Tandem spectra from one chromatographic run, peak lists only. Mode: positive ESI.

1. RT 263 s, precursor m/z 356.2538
abundant (over 25%):
154.1578 243.1713 356.2527
less abundant (5 to 25%):
197.1650 211.1761 239.1710 240.1817 244.1757 255.0937 329.0209

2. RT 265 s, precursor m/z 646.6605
abundant (over 25%):
644.0117 645.0131
less abundant (5 to 25%):
106.0508 363.1727 363.6811 428.2097 461.4207 468.2343 504.2532 505.5858

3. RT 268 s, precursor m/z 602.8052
abundant (over 25%):
116.0693 226.1495 602.8068
less abundant (5 to 25%):
104.0541 171.0770 201.1038 326.1645 371.2079 378.1613 489.2646

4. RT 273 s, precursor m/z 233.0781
abundant (over 25%):
233.0779
less abundant (5 to 25%):
118.0633 121.1014 131.0024 145.0117 157.0780 172.9723 187.0902 209.9883 231.0986

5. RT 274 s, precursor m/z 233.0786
abundant (over 25%):
233.0791
less abundant (5 to 25%):
95.0859 98.9760 120.9503 155.9744 157.0450 183.0292 189.1073 193.9971 212.0206

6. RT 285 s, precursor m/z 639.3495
abundant (over 25%):
132.0783 201.1382 257.1324 639.3441
less abundant (5 to 25%):
171.0773 337.2714 460.0495 474.1962 548.4948 560.6826

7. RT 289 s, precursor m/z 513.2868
abundant (over 25%):
245.1132 414.2177
less abundant (5 to 25%):
171.1474 199.1449 214.1384 246.1189 342.1808 343.1803 427.2681 455.2609

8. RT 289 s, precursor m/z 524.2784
abundant (over 25%):
425.2088 425.7103
less abundant (5 to 25%):
143.0771 171.1489 197.1274 199.1433 245.1122 426.2120 492.2550 502.7486

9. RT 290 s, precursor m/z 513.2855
abundant (over 25%):
199.1445 245.1129 342.1830 414.7188
less abundant (5 to 25%):
171.1492 195.1141 246.1164 343.1780 414.2197 472.2883

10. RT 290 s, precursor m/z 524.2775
abundant (over 25%):
171.1525 199.1420 425.2085 425.7083
less abundant (5 to 25%):
244.0900 296.1866 300.9341 377.0090 377.1404 396.0785

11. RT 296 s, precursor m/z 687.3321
abundant (over 25%):
229.1530 440.2485 534.2202 619.2952 687.3353
less abundant (5 to 25%):
189.0940 217.0820 231.1572 288.1175 620.2758

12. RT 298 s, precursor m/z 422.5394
abundant (over 25%):
130.0906 131.0009 149.0113 223.0953 224.0624 224.1369 229.0018 305.2616 377.0199 393.8991

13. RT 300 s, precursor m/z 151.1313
abundant (over 25%):
134.0985 135.1038 151.1325
less abundant (5 to 25%):
110.9775 112.9918 120.0817 130.9706 136.1070
low abundance (up to 5%):
118.0698

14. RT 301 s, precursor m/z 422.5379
abundant (over 25%):
131.0013 149.0465 230.0932 234.8908 252.9401 300.2302 331.0240 377.0173 379.0016 405.2445

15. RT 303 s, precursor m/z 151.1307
abundant (over 25%):
134.0970 135.1041
less abundant (5 to 25%):
104.0518 105.0143 120.0813 128.0309 132.0043 136.1058 137.1060 151.1323

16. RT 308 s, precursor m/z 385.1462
abundant (over 25%):
385.1440
less abundant (5 to 25%):
151.1384 213.0700 223.0655 241.9522 274.9276 282.1024 299.1145 306.0026 357.0058

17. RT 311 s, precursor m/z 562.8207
abundant (over 25%):
171.1489 199.1078 199.1420 217.1309 247.1295 342.1777 344.1785 405.2130 455.2601 463.7503

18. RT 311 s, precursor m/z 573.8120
abundant (over 25%):
474.7426 475.2443 475.7457 573.8063
less abundant (5 to 25%):
171.1518 214.1444 227.1024 463.6982 463.7600 476.2487

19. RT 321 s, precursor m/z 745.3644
abundant (over 25%):
745.3630
less abundant (5 to 25%):
240.0399 337.9468 341.0917 385.9764 439.4253 517.9987 556.5482 622.0136 683.9796

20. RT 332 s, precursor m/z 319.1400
abundant (over 25%):
146.0343 163.0622 231.1228 319.1389
less abundant (5 to 25%):
108.0571 219.9526 221.0164 233.1646 274.0935 277.1302

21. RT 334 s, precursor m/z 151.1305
abundant (over 25%):
134.0966 135.1040 136.1077 151.1305
less abundant (5 to 25%):
106.0674 107.0775 110.9763 120.0802 125.0579 132.0020

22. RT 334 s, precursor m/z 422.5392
abundant (over 25%):
112.9918 175.9955 187.9870 271.9723 333.2328 336.1236 339.2153 377.0110 377.2385 386.0194

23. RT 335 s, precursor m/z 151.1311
abundant (over 25%):
134.0967 135.1040
less abundant (5 to 25%):
106.0632 120.0808 136.1084 151.1315
low abundance (up to 5%):
107.0855

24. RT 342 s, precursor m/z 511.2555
abundant (over 25%):
227.1160 228.1184 255.1095 283.1071 381.1681
less abundant (5 to 25%):
130.0633 229.1281 229.1581 253.0951 380.1566

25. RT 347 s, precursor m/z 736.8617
abundant (over 25%):
644.0089
less abundant (5 to 25%):
115.0360 126.0524 238.1227 377.0177 386.0192 450.2374 587.9567 645.0059 704.0696

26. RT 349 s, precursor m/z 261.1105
abundant (over 25%):
261.1101
less abundant (5 to 25%):
130.0678 149.0100 163.1105 166.9814 214.1296 223.0506 238.9433 244.1333 255.0428

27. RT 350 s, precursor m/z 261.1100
abundant (over 25%):
261.1096
less abundant (5 to 25%):
129.9975 131.0030 132.0020 164.9473 168.9701 185.0217 221.1583 223.0476 243.9157

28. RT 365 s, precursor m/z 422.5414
abundant (over 25%):
107.0924 127.1138 149.0148 197.0993 269.9313 329.9644 377.0149 397.0294 407.1737 413.0377

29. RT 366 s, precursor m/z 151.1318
abundant (over 25%):
134.0969 135.1041 151.1302
less abundant (5 to 25%):
120.0814 136.1086
low abundance (up to 5%):
95.0898 107.0752 119.0688 122.0956 148.1125

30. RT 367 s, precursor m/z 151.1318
abundant (over 25%):
134.0966 135.1039 151.1304
less abundant (5 to 25%):
110.9753 112.0292 120.0824 122.0890 132.0012 136.1070 144.0810

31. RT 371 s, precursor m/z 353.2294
abundant (over 25%):
353.2274
less abundant (5 to 25%):
121.1058 218.0735 235.0556 256.9854 261.0210 291.0733 323.1239 333.1384 351.2072

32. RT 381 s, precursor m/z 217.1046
abundant (over 25%):
217.1057
less abundant (5 to 25%):
125.9721 131.0094 171.1347 175.0005 177.0094 179.0956 185.1275 191.9727 193.9993

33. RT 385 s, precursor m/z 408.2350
abundant (over 25%):
408.2357
less abundant (5 to 25%):
166.9841 262.0026 269.2257 277.1331 310.9557 346.1362 355.2146 356.0215 380.0641

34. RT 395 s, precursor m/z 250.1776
abundant (over 25%):
250.1773
less abundant (5 to 25%):
115.0361 147.0802 150.0614 170.9915 175.0622 193.0772 203.9901 231.1753 241.1327

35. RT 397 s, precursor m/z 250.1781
abundant (over 25%):
250.1762
less abundant (5 to 25%):
132.0044 138.0538 139.0987 154.9695 159.1145 203.1780 205.0517 207.0457 230.0421

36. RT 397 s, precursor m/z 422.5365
abundant (over 25%):
131.0018 176.9845 212.1078 250.1784 284.1679 324.0082 332.9116 347.1526 377.0115 407.2263

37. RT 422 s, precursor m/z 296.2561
abundant (over 25%):
296.2549
less abundant (5 to 25%):
97.1011 172.1018 177.0293 195.0233 221.0222 241.0522 250.0112 257.2548 277.2025

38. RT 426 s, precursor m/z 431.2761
abundant (over 25%):
431.2769
less abundant (5 to 25%):
133.0490 209.0061 251.0981 255.2145 256.0259 335.1828 336.2001 370.2001 374.7169

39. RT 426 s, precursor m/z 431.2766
abundant (over 25%):
431.2750
less abundant (5 to 25%):
116.0501 147.0825 161.9486 212.0091 266.1194 290.1131 295.1927 353.1881 373.2622

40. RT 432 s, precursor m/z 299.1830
abundant (over 25%):
299.1822
less abundant (5 to 25%):
148.0738 154.9124 157.9091 160.9800 163.1513 215.2057 247.2468 257.2494 265.2511

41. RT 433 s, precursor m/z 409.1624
abundant (over 25%):
409.1609
less abundant (5 to 25%):
131.0002 168.9831 184.0755 185.0624 189.0827 211.9946 256.0960 290.1199 362.1383

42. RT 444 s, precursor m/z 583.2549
abundant (over 25%):
343.1268 583.2534
less abundant (5 to 25%):
251.1186 344.1333 435.1839 495.1966 496.1990 509.2135 553.2060 556.2258

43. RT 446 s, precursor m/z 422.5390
abundant (over 25%):
100.9890 112.9940 149.0185 240.9936 287.0771 288.0626 336.2222 344.1467 367.0823 377.0165

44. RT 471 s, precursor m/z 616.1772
abundant (over 25%):
557.1608 558.1677 616.1730
less abundant (5 to 25%):
137.0919 287.0466 312.2096 420.9664 433.0611 551.7737 559.1716

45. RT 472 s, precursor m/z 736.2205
abundant (over 25%):
572.1517 573.1484 614.1613 615.1647 644.0109 645.0141
less abundant (5 to 25%):
115.0409 551.3484 594.4602 614.4620

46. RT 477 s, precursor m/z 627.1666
abundant (over 25%):
229.0017 616.1759 617.1848 623.0277 624.0336 625.0291
less abundant (5 to 25%):
200.9232 435.7616 615.1903 622.0361

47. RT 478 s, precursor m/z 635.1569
abundant (over 25%):
616.1729 617.1775 635.1550
less abundant (5 to 25%):
463.9123 474.0359 478.9972 484.1682 499.1449 553.4490 571.1598

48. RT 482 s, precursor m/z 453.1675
abundant (over 25%):
453.1640
less abundant (5 to 25%):
155.0809 184.0674 208.1008 280.0260 291.1276 359.0016 391.9226 434.6697 451.2771

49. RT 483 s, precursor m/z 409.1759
abundant (over 25%):
212.0171 254.0606 409.1761
less abundant (5 to 25%):
194.0072 196.0029 196.9849 223.0566 236.0537 256.0667 266.0674

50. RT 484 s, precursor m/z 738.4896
abundant (over 25%):
437.1909 438.1935 644.0076
less abundant (5 to 25%):
439.1984 565.9870 573.1447 617.2011 645.0068 653.1218 700.1194

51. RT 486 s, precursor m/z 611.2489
abundant (over 25%):
555.1687 557.1555
less abundant (5 to 25%):
230.9967 288.1199 457.9177 476.1830 494.1951 496.1483 497.1425 498.1431

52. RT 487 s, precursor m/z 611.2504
abundant (over 25%):
555.1662 557.1614 611.2496
less abundant (5 to 25%):
302.9882 492.1311 494.1868 498.1479 516.4371 556.1592 558.1783

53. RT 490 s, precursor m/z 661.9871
abundant (over 25%):
558.1680 617.1817 618.1790 619.1716 659.9841
less abundant (5 to 25%):
173.1137 343.2281 389.0241 504.4990 616.1725

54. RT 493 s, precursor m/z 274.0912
abundant (over 25%):
96.0805 139.1355 140.1429 274.0909
less abundant (5 to 25%):
110.0964 138.1257 161.1139 172.1138 195.1045 243.0750

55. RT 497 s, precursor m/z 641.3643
abundant (over 25%):
641.3629
less abundant (5 to 25%):
323.9686 393.9819 462.9868 465.3324 476.9696 556.9847 564.9650 604.4005 635.4520

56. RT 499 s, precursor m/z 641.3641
abundant (over 25%):
130.0634 212.9984 267.0259 328.1877 367.9139 377.9717 515.9669 556.1678 571.4404 641.3598

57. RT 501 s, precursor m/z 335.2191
abundant (over 25%):
171.1138 182.1580 193.9659 225.0794 243.0246 269.0754 301.2103 324.2552 335.2199
less abundant (5 to 25%):
318.9411

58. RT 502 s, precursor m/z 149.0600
abundant (over 25%):
134.0971 135.1048
less abundant (5 to 25%):
120.0809 132.0021 136.1081 149.0614
low abundance (up to 5%):
105.0348

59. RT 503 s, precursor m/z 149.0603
abundant (over 25%):
134.0974 135.1042
less abundant (5 to 25%):
105.0315 120.0799 136.1063 149.0595

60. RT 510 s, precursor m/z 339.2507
abundant (over 25%):
339.2473
less abundant (5 to 25%):
116.0544 210.9845 229.1252 235.9748 247.9982 283.1789 301.0997 337.1014 337.2747

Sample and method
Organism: Streptococcus gordonii
Acquired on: maXis
Material: biofilm extract
Title: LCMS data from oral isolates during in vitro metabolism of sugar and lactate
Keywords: oral bacteria
